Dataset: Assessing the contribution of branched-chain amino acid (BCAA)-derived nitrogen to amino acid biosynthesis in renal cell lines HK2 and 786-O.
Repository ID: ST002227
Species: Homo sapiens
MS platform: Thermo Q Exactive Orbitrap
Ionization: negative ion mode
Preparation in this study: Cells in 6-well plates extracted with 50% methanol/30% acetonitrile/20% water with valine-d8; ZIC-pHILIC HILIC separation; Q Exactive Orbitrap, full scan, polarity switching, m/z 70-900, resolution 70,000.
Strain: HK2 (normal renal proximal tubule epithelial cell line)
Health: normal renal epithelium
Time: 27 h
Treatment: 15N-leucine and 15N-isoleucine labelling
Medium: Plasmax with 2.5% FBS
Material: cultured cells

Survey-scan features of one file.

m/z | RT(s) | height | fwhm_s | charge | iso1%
217.064 | 104 | 2.4e6 | 4 | - | -
183.090 | 104 | 1.3e6 | 8 | - | -
184.085 | 106 | 2.4e7 | 6 | 1 | 2
182.076 | 106 | 9.5e6 | 6 | - | -
367.171 | 106 | 3.3e6 | 5 | 1 | 21
183.075 | 106 | 2.1e6 | 5 | - | -
183.073 | 106 | 1.8e6 | 5 | - | -
357.047 | 106 | 1.6e6 | 9 | 1 | 18
185.086 | 106 | 1.2e6 | 6 | 1 | 12
172.957 | 107 | 1.3e6 | 5 | - | -
87.045 | 109 | 1.5e6 | 11 | - | -
218.103 | 111 | 1.7e7 | 9 | 1 | 9
194.905 | 111 | 4.0e6 | 6 | - | -
116.928 | 111 | 3.2e6 | 5 | - | -
146.965 | 111 | 1.2e6 | 5 | - | -
94.980 | 112 | 5.7e6 | 36 | - | -
94.980 | 116 | 5.7e6 | 58 | 1 | 0
172.957 | 117 | 3.4e6 | 37 | - | -
75.008 | 120 | 6.3e6 | 4 | - | -
87.045 | 120 | 1.4e6 | 4 | - | -
172.991 | 121 | 2.8e6 | 18 | 1 | 7
143.107 | 122 | 1.2e6 | 27 | - | -
91.022 | 127 | 2.3e6 | 58 | - | -
75.008 | 130 | 1.4e7 | 11 | 1 | 5
143.107 | 131 | 1.2e6 | 5 | - | -
100.985 | 132 | 1.2e6 | 8 | - | -
75.009 | 135 | 1.5e7 | 6 | - | -
75.008 | 140 | 1.5e7 | 10 | - | -
100.985 | 142 | 1.1e6 | 18 | - | -
75.008 | 145 | 1.6e7 | 14 | 1 | 0
91.022 | 147 | 2.2e6 | 19 | - | -
91.022 | 154 | 2.5e6 | 5 | - | -
93.034 | 154 | 2.3e6 | 57 | - | -
115.076 | 154 | 2.3e6 | 38 | - | -
143.107 | 154 | 1.3e6 | 26 | - | -
157.123 | 154 | 1.1e6 | 38 | - | -
114.936 | 155 | 1.1e6 | 11 | - | -
237.124 | 156 | 4.9e6 | 6 | 1 | 13
121.029 | 156 | 3.2e6 | 4 | 1 | 11
101.060 | 156 | 2.9e6 | 293 | - | -
87.045 | 156 | 1.6e6 | 9 | - | -
183.081 | 157 | 4.9e8 | 6 | 1 | 10
182.075 | 157 | 1.9e7 | 6 | - | -
367.171 | 157 | 1.5e7 | 4 | 1 | 17
139.092 | 157 | 1.4e7 | 5 | 1 | 8
353.048 | 157 | 1.1e7 | 5 | 1 | 22
190.054 | 157 | 4.4e6 | 5 | - | -
389.153 | 157 | 3.9e6 | 5 | 1 | 19
205.063 | 157 | 2.3e6 | 6 | - | -
217.064 | 157 | 1.9e6 | 5 | - | -
184.079 | 157 | 1.6e6 | 5 | - | -
176.038 | 157 | 1.5e6 | 7 | - | -
371.058 | 157 | 1.3e6 | 5 | 1 | 22
448.363 | 157 | 1.2e6 | 6 | - | -
366.165 | 157 | 1.2e6 | 4 | - | -
103.040 | 157 | 1.1e6 | 6 | - | -
283.007 | 157 | 1.1e6 | 4 | - | -
357.047 | 160 | 2.2e6 | 9 | 1 | 15
93.034 | 162 | 2.2e6 | 58 | - | -
75.008 | 167 | 1.8e6 | 12 | - | -
218.103 | 173 | 2.6e7 | 16 | 1 | 10
89.024 | 177 | 2.2e6 | 8 | - | -
94.980 | 182 | 5.4e6 | 16 | - | -
172.957 | 182 | 2.8e6 | 56 | - | -
89.024 | 187 | 6.0e6 | 10 | 1 | 6
87.045 | 189 | 1.4e6 | 5 | - | -
160.061 | 192 | 1.1e6 | 15 | 1 | 8
89.024 | 195 | 1.5e7 | 8 | - | -
100.985 | 197 | 1.3e6 | 66 | - | -
89.024 | 200 | 1.7e7 | 10 | 1 | 4
94.980 | 203 | 5.4e6 | 13 | - | -
87.045 | 203 | 1.5e6 | 27 | - | -
112.051 | 206 | 2.2e6 | 13 | 1 | 5
91.022 | 207 | 2.2e6 | 18 | - | -
146.965 | 215 | 1.8e6 | 13 | - | -
164.071 | 219 | 6.8e6 | 13 | 1 | 9
116.035 | 220 | 1.7e6 | 23 | 1 | 5
91.022 | 221 | 2.2e6 | 17 | - | -
87.045 | 221 | 1.5e6 | 5 | - | -
94.980 | 223 | 5.0e6 | 6 | - | -
128.035 | 225 | 7.9e6 | 9 | 1 | 5
91.022 | 230 | 2.2e6 | 18 | - | -
128.035 | 233 | 9.9e6 | 16 | 1 | 6
94.980 | 239 | 5.4e6 | 5 | - | -
87.045 | 240 | 1.5e6 | 30 | - | -
115.076 | 249 | 2.2e6 | 47 | - | -
130.087 | 250 | 5.7e6 | 38 | - | -
131.084 | 252 | 5.7e6 | 20 | 1 | 7
93.034 | 254 | 2.2e6 | 78 | - | -
146.045 | 255 | 1.2e7 | 24 | - | -
87.045 | 255 | 1.6e6 | 8 | - | -
94.980 | 262 | 5.9e6 | 5 | - | -
172.957 | 262 | 3.2e6 | 44 | - | -
94.980 | 267 | 6.1e6 | 17 | - | -
87.045 | 270 | 1.5e6 | 11 | - | -
131.084 | 271 | 4.2e6 | 18 | 1 | 7
100.985 | 271 | 1.2e6 | 142 | - | -
172.957 | 272 | 4.0e6 | 13 | - | -
143.107 | 272 | 1.3e6 | 213 | - | -
172.957 | 280 | 4.3e6 | 18 | - | -
94.980 | 281 | 6.1e6 | 23 | - | -
148.043 | 286 | 1.5e6 | 18 | 1 | 5
91.022 | 293 | 2.2e6 | 13 | - | -
87.045 | 297 | 1.5e6 | 28 | - | -
115.076 | 302 | 2.2e6 | 27 | - | -
172.957 | 303 | 3.7e6 | 12 | - | -
93.034 | 303 | 2.1e6 | 40 | - | -
203.082 | 304 | 1.1e7 | 20 | 1 | 12
94.980 | 304 | 5.9e6 | 23 | - | -
91.022 | 304 | 2.2e6 | 8 | - | -
115.076 | 317 | 2.2e6 | 27 | - | -
87.045 | 317 | 1.5e6 | 26 | - | -
91.022 | 321 | 2.2e6 | 8 | - | -
94.980 | 328 | 6.0e6 | 12 | - | -
169.849 | 334 | 1.2e6 | 19 | - | -
94.980 | 336 | 5.9e6 | 17 | - | -
91.022 | 339 | 2.2e6 | 74 | - | -
93.034 | 339 | 2.1e6 | 6 | - | -
115.076 | 341 | 2.1e6 | 33 | - | -
87.045 | 341 | 1.5e6 | 19 | - | -
93.034 | 343 | 2.1e6 | 29 | - | -
135.029 | 344 | 1.4e6 | 13 | - | -
123.902 | 345 | 1.9e6 | 17 | - | -
116.071 | 347 | 4.0e6 | 23 | 1 | 5
124.121 | 350 | 7.6e6 | 23 | 1 | 5
94.980 | 354 | 5.1e6 | 11 | - | -
87.045 | 354 | 1.4e6 | 21 | - | -
96.969 | 357 | 3.9e6 | 9 | - | -
169.833 | 360 | 3.6e6 | 35 | - | -
167.836 | 360 | 2.9e6 | 35 | - | -
171.831 | 362 | 1.8e6 | 34 | - | -
134.894 | 364 | 3.0e6 | 9 | - | -
187.037 | 366 | 3.1e6 | 18 | 1 | 6
135.029 | 367 | 1.9e6 | 11 | - | -
96.969 | 368 | 8.2e6 | 11 | - | -
115.076 | 371 | 1.9e6 | 7 | - | -
136.891 | 371 | 1.1e6 | 19 | - | -
132.867 | 372 | 7.6e6 | 60 | - | -
136.863 | 372 | 2.2e6 | 57 | - | -
135.029 | 372 | 2.0e6 | 5 | - | -
92.928 | 373 | 1.7e6 | 14 | - | -
114.056 | 377 | 1.3e7 | 23 | 1 | 6
94.925 | 377 | 1.3e6 | 6 | - | -
96.969 | 378 | 1.2e7 | 6 | - | -
115.076 | 378 | 1.7e6 | 22 | - | -
134.894 | 379 | 3.5e6 | 24 | - | -
92.928 | 379 | 1.9e6 | 10 | - | -
237.124 | 384 | 3.8e6 | 35 | - | -
135.029 | 390 | 2.4e6 | 19 | - | -
210.931 | 392 | 1.1e7 | 18 | 1 | 0
92.928 | 392 | 5.8e6 | 10 | - | -
94.925 | 392 | 4.2e6 | 9 | - | -
209.933 | 392 | 2.8e6 | 16 | 1 | 12
208.934 | 393 | 2.7e7 | 16 | - | -
96.969 | 393 | 1.5e7 | 15 | - | -
286.911 | 393 | 6.2e6 | 19 | - | -
288.908 | 393 | 2.7e6 | 18 | - | -
135.029 | 395 | 2.2e6 | 16 | - | -
172.957 | 395 | 2.2e6 | 16 | - | -
336.898 | 395 | 1.3e6 | 20 | 1 | 25
314.905 | 395 | 1.2e6 | 51 | - | -
92.928 | 397 | 7.7e6 | 20 | - | -
94.925 | 397 | 5.5e6 | 8 | - | -
312.908 | 398 | 2.7e6 | 51 | - | -
91.022 | 400 | 1.3e6 | 6 | - | -
330.918 | 403 | 2.8e6 | 49 | 1 | 25
198.954 | 408 | 1.6e6 | 46 | - | -
332.915 | 408 | 1.2e6 | 48 | - | -
252.941 | 408 | 1.2e6 | 46 | - | -
217.029 | 410 | 3.5e6 | 28 | - | -
215.032 | 415 | 1.0e7 | 30 | - | -
283.029 | 415 | 1.3e6 | 28 | - | -
96.969 | 425 | 1.8e7 | 24 | - | -
98.967 | 430 | 7.1e6 | 74 | - | -
96.969 | 432 | 1.8e7 | 13 | - | -
196.074 | 433 | 7.1e6 | 19 | 1 | 8
92.928 | 433 | 6.8e6 | 19 | - | -
146.082 | 433 | 4.8e6 | 19 | 1 | 8
94.925 | 435 | 5.1e6 | 15 | - | -
157.036 | 436 | 3.1e6 | 6 | 1 | 5
180.066 | 436 | 2.7e6 | 19 | - | -
135.029 | 436 | 2.0e6 | 16 | - | -
115.076 | 436 | 1.5e6 | 41 | - | -
286.911 | 437 | 7.2e6 | 11 | - | -
111.020 | 437 | 4.3e6 | 11 | 1 | 4
288.908 | 437 | 2.8e6 | 13 | - | -
232.924 | 437 | 2.7e6 | 11 | - | -
172.957 | 437 | 2.0e6 | 39 | - | -
287.911 | 437 | 1.1e6 | 11 | 1 | 11
208.934 | 438 | 2.6e7 | 10 | - | -
287.051 | 438 | 2.3e7 | 11 | 1 | 9
210.931 | 438 | 1.1e7 | 10 | 1 | 1
288.048 | 438 | 4.4e6 | 10 | 1 | 9
209.933 | 438 | 2.7e6 | 10 | 1 | 12
94.925 | 440 | 1.5e6 | 6 | - | -
135.029 | 442 | 3.5e6 | 10 | 1 | 5
115.076 | 442 | 2.1e6 | 6 | - | -
93.034 | 442 | 1.8e6 | 13 | - | -
94.925 | 442 | 1.2e6 | 8 | - | -
134.865 | 444 | 6.7e6 | 26 | - | -
